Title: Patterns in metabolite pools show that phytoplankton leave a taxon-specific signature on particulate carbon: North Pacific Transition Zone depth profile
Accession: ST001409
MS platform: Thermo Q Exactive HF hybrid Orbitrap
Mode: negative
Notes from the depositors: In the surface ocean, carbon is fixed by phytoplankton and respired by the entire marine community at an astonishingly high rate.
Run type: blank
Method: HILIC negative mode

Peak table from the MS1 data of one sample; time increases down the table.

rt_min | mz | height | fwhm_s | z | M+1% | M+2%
17.53 | 95.024 | 2.6e5 | 7 | - | - | -
17.53 | 150.067 | 2.6e5 | 13 | - | - | -
17.53 | 171.067 | 2.3e5 | 9 | - | - | -
17.53 | 107.043 | 2.1e5 | 31 | - | - | -
17.53 | 133.051 | 1.9e5 | 10 | - | - | -
17.53 | 175.062 | 1.5e5 | 9 | - | - | -
17.53 | 100.039 | 1.5e5 | 7 | - | - | -
17.53 | 88.987 | 1.4e5 | 32 | - | - | -
17.55 | 61.017 | 3.9e5 | 9 | - | - | -
17.55 | 194.906 | 3.4e5 | 16 | - | - | -
17.58 | 203.869 | 1.3e5 | 9 | - | - | -
17.58 | 194.868 | 1.2e5 | 11 | - | - | -
17.60 | 165.019 | 3.5e5 | 10 | - | - | -
17.60 | 60.979 | 3.2e5 | 9 | - | - | -
17.60 | 143.915 | 2.9e5 | 18 | - | - | -
17.61 | 125.899 | 2.8e5 | 16 | - | - | -
17.63 | 78.918 | 1.9e5 | 42 | - | - | -
17.63 | 61.037 | 1.8e5 | 18 | - | - | -
17.66 | 163.062 | 4.5e5 | 15 | - | - | -
17.66 | 148.051 | 4.2e5 | 5 | - | - | -
17.66 | 105.045 | 4.1e5 | 5 | - | - | -
17.66 | 118.040 | 3.3e5 | 9 | - | - | -
17.66 | 121.051 | 2.9e5 | 4 | - | - | -
17.66 | 130.040 | 2.9e5 | 9 | - | - | -
17.66 | 61.009 | 2.6e5 | 29 | - | - | -
17.66 | 60.974 | 2.1e5 | 25 | - | - | -
17.66 | 82.040 | 1.7e5 | 5 | - | - | -
17.68 | 92.024 | 4.1e5 | 5 | - | - | -
17.68 | 157.051 | 2.7e5 | 14 | - | - | -
17.68 | 86.024 | 2.3e5 | 38 | - | - | -
17.68 | 138.019 | 1.3e5 | 8 | - | - | -
17.69 | 91.021 | 4.0e5 | 226 | - | - | -
17.69 | 98.966 | 3.9e5 | 12 | - | - | -
17.69 | 61.003 | 3.2e5 | 9 | - | - | -
17.69 | 206.047 | 1.1e5 | 25 | - | - | -
17.69 | 167.057 | 1.1e5 | 13 | - | - | -
17.71 | 137.940 | 3.3e5 | 82 | - | - | -
17.71 | 80.011 | 1.6e5 | 35 | - | - | -
17.72 | 157.015 | 1.3e5 | 33 | - | - | -
17.72 | 103.998 | 7.8e4 | 9 | - | - | -
17.74 | 184.938 | 1.8e5 | 26 | - | - | -
17.74 | 85.028 | 9.2e4 | 10 | - | - | -
17.75 | 216.831 | 7.6e4 | 7 | - | - | -
17.77 | 122.035 | 3.7e5 | 11 | - | - | -
17.77 | 81.045 | 3.0e5 | 5 | - | - | -
17.77 | 123.055 | 2.8e5 | 18 | - | - | -
17.77 | 110.035 | 2.6e5 | 23 | - | - | -
17.77 | 98.024 | 2.4e5 | 15 | - | - | -
17.77 | 149.046 | 1.8e5 | 16 | - | - | -
17.77 | 88.003 | 1.5e5 | 24 | - | - | -
17.80 | 227.544 | 2.5e5 | 31 | - | - | -
17.80 | 205.867 | 1.1e5 | 9 | - | - | -
17.80 | 139.006 | 1.1e5 | 6 | - | - | -
17.82 | 114.019 | 9.8e4 | 7 | - | - | -
17.83 | 120.056 | 3.7e5 | 10 | - | - | -
17.83 | 159.067 | 2.6e5 | 16 | - | - | -
17.83 | 214.081 | 1.2e5 | 6 | - | - | -
17.83 | 109.941 | 1.1e5 | 9 | - | - | -
17.85 | 61.004 | 2.1e5 | 12 | - | - | -
17.90 | 61.027 | 4.1e5 | 45 | - | - | -
17.90 | 61.005 | 2.2e5 | 8 | - | - | -
17.90 | 188.939 | 1.8e5 | 24 | - | - | -
17.90 | 122.967 | 1.6e5 | 42 | - | - | -
17.91 | 127.896 | 1.1e5 | 9 | - | - | -
17.94 | 125.899 | 3.0e5 | 80 | - | - | -
17.94 | 139.006 | 1.3e5 | 27 | - | - | -
17.96 | 61.018 | 2.6e5 | 22 | - | - | -
17.96 | 212.835 | 2.1e5 | 14 | - | - | -
17.96 | 203.869 | 1.4e5 | 9 | - | - | -
17.97 | 167.057 | 1.1e5 | 7 | - | - | -
17.99 | 227.541 | 2.3e5 | 22 | - | - | -
18.02 | 149.008 | 1.4e5 | 47 | - | - | -
18.04 | 61.008 | 1.7e5 | 10 | - | - | -
18.04 | 224.906 | 1.5e5 | 10 | - | - | -
18.04 | 125.035 | 9.6e4 | 8 | - | - | -
18.05 | 61.027 | 3.4e5 | 12 | - | - | -
18.05 | 168.050 | 9.3e4 | 8 | - | - | -
18.10 | 226.054 | 1.1e5 | 5 | - | - | -
18.12 | 60.979 | 2.2e5 | 18 | - | - | -
18.12 | 60.974 | 1.5e5 | 7 | - | - | -
18.15 | 131.082 | 1.3e5 | 11 | - | - | -
18.16 | 195.086 | 1.3e5 | 9 | - | - | -
18.18 | 60.957 | 3.8e5 | 64 | - | - | -
18.18 | 61.009 | 1.9e5 | 60 | - | - | -
18.19 | 82.029 | 4.0e5 | 7 | - | - | -
18.19 | 134.035 | 3.9e5 | 7 | - | - | -
18.21 | 60.974 | 1.9e5 | 29 | - | - | -
18.27 | 157.015 | 9.9e4 | 9 | - | - | -
18.29 | 165.019 | 9.4e4 | 6 | - | - | -
18.30 | 163.062 | 4.7e5 | 7 | - | - | -
18.30 | 121.051 | 4.5e5 | 8 | - | - | -
18.30 | 136.051 | 4.2e5 | 3 | - | - | -
18.30 | 95.024 | 3.3e5 | 5 | - | - | -
18.30 | 108.019 | 3.0e5 | 9 | - | - | -
18.30 | 107.024 | 3.0e5 | 11 | - | - | -
18.30 | 120.056 | 2.9e5 | 15 | - | - | -
18.30 | 150.067 | 2.8e5 | 5 | - | - | -
18.30 | 159.067 | 2.7e5 | 6 | - | - | -
18.30 | 118.040 | 2.7e5 | 15 | - | - | -
18.30 | 110.035 | 2.2e5 | 15 | - | - | -
18.30 | 157.051 | 2.2e5 | 13 | - | - | -
18.30 | 147.067 | 2.1e5 | 16 | - | - | -
18.30 | 88.987 | 1.2e5 | 6 | - | - | -
18.32 | 131.035 | 3.5e5 | 20 | - | - | -
18.32 | 122.035 | 3.3e5 | 15 | - | - | -
18.32 | 171.067 | 2.2e5 | 13 | - | - | -
18.32 | 206.047 | 1.8e5 | 22 | - | - | -
18.32 | 121.040 | 1.0e5 | 10 | - | - | -
18.34 | 130.040 | 2.5e5 | 15 | - | - | -
18.34 | 133.051 | 2.2e5 | 16 | - | - | -
18.34 | 196.867 | 2.1e5 | 24 | - | - | -
18.34 | 61.037 | 1.4e5 | 12 | - | - | -
18.35 | 196.936 | 1.5e5 | 42 | - | - | -
18.37 | 60.974 | 2.1e5 | 22 | - | - | -
18.37 | 61.010 | 1.8e5 | 9 | - | - | -
18.37 | 164.939 | 1.5e5 | 6 | - | - | -
18.40 | 61.027 | 3.6e5 | 14 | - | - | -
18.40 | 127.897 | 1.2e5 | 13 | - | - | -
18.41 | 189.078 | 1.7e5 | 9 | - | - | -
18.41 | 119.024 | 1.4e5 | 12 | - | - | -
18.41 | 203.869 | 1.2e5 | 17 | - | - | -
18.41 | 152.917 | 1.1e5 | 21 | - | - | -
18.41 | 111.055 | 1.0e5 | 6 | - | - | -
18.43 | 122.967 | 1.7e5 | 45 | - | - | -
18.45 | 213.073 | 1.2e5 | 22 | - | - | -
18.48 | 89.023 | 2.4e5 | 57 | - | - | -
18.48 | 346.873 | 9.6e4 | 11 | - | - | -
18.49 | 227.540 | 2.3e5 | 13 | - | - | -
18.51 | 199.170 | 1.3e5 | 14 | - | - | -
18.53 | 61.005 | 2.4e5 | 7 | - | - | -
18.53 | 288.888 | 1.4e5 | 9 | - | - | -
18.56 | 144.975 | 2.1e5 | 33 | - | - | -
18.56 | 157.015 | 1.5e5 | 40 | - | - | -
18.56 | 394.852 | 1.2e5 | 14 | - | - | -
18.57 | 68.013 | 3.6e5 | 5 | - | - | -
18.57 | 60.957 | 3.2e5 | 8 | - | - | -
18.59 | 171.067 | 1.2e5 | 6 | - | - | -
18.64 | 227.544 | 2.2e5 | 11 | - | - | -
18.65 | 171.139 | 1.5e5 | 43 | - | - | -
18.67 | 138.019 | 1.6e5 | 23 | - | - | -
18.67 | 346.873 | 1.2e5 | 6 | - | - | -
18.70 | 61.027 | 4.2e5 | 16 | - | - | -
18.70 | 127.896 | 1.2e5 | 9 | - | - | -
18.70 | 224.907 | 9.8e4 | 5 | - | - | -
18.72 | 255.901 | 1.6e5 | 6 | - | - | -
18.75 | 148.051 | 4.2e5 | 8 | - | - | -
18.75 | 118.040 | 2.9e5 | 10 | - | - | -
18.75 | 108.019 | 2.1e5 | 6 | - | - | -
18.75 | 147.067 | 1.8e5 | 18 | - | - | -
18.75 | 189.078 | 1.3e5 | 6 | - | - | -
18.75 | 97.040 | 1.3e5 | 8 | - | - | -
18.75 | 158.008 | 1.3e5 | 10 | - | - | -
18.76 | 288.887 | 1.7e5 | 21 | - | - | -
18.78 | 80.011 | 1.8e5 | 47 | - | - | -
18.78 | 394.852 | 1.1e5 | 7 | - | - | -
18.81 | 61.036 | 3.4e5 | 66 | - | - | -
18.82 | 60.978 | 2.1e5 | 32 | - | - | -
18.82 | 158.934 | 1.3e5 | 9 | - | - | -
18.82 | 167.057 | 1.1e5 | 7 | - | - | -
18.84 | 227.545 | 1.6e5 | 7 | - | - | -
18.84 | 294.904 | 1.1e5 | 12 | - | - | -
18.84 | 192.910 | 7.7e4 | 9 | - | - | -
18.87 | 164.939 | 1.3e5 | 7 | - | - | -
18.87 | 72.992 | 1.3e5 | 29 | - | - | -
18.90 | 186.078 | 2.1e5 | 14 | - | - | -
18.90 | 108.019 | 2.0e5 | 29 | - | - | -
18.90 | 138.066 | 1.5e5 | 16 | - | - | -
18.90 | 252.893 | 9.5e4 | 8 | - | - | -
18.92 | 88.003 | 1.6e5 | 109 | - | - | -
18.93 | 125.035 | 1.8e5 | 9 | - | - | -
18.95 | 105.045 | 4.8e5 | 7 | - | - | -
18.95 | 120.056 | 4.2e5 | 7 | - | - | -
18.95 | 159.067 | 3.7e5 | 5 | - | - | -
18.95 | 131.035 | 3.6e5 | 7 | - | - | -
18.95 | 130.040 | 3.5e5 | 16 | - | - | -
18.95 | 157.051 | 3.5e5 | 6 | - | - | -
18.95 | 171.067 | 3.3e5 | 7 | - | - | -
18.95 | 134.035 | 3.2e5 | 22 | - | - | -
18.95 | 150.067 | 2.6e5 | 6 | - | - | -
18.95 | 107.043 | 2.5e5 | 13 | - | - | -
18.95 | 110.035 | 2.4e5 | 21 | - | - | -
18.95 | 61.017 | 2.3e5 | 9 | - | - | -
18.95 | 162.067 | 1.9e5 | 7 | - | - | -
18.95 | 189.078 | 1.8e5 | 9 | - | - | -
18.95 | 187.062 | 1.8e5 | 6 | - | - | -
18.95 | 322.863 | 1.0e5 | 7 | - | - | -
18.96 | 74.024 | 1.6e5 | 17 | - | - | -
18.96 | 78.918 | 1.5e5 | 6 | - | - | -
18.96 | 235.905 | 1.5e5 | 27 | - | - | -
18.98 | 122.035 | 4.0e5 | 11 | - | - | -
18.98 | 175.062 | 2.4e5 | 11 | - | - | -
18.98 | 111.055 | 1.8e5 | 19 | - | - | -
18.98 | 394.852 | 1.7e5 | 17 | - | - | -
18.98 | 312.012 | 9.7e4 | 10 | - | - | -
19.00 | 92.024 | 4.1e5 | 12 | - | - | -
19.00 | 61.027 | 3.6e5 | 14 | - | - | -
19.00 | 65.013 | 3.6e5 | 17 | - | - | -
19.00 | 93.008 | 2.6e5 | 13 | - | - | -
19.00 | 61.998 | 2.1e5 | 8 | - | - | -
19.00 | 206.047 | 1.2e5 | 15 | - | - | -
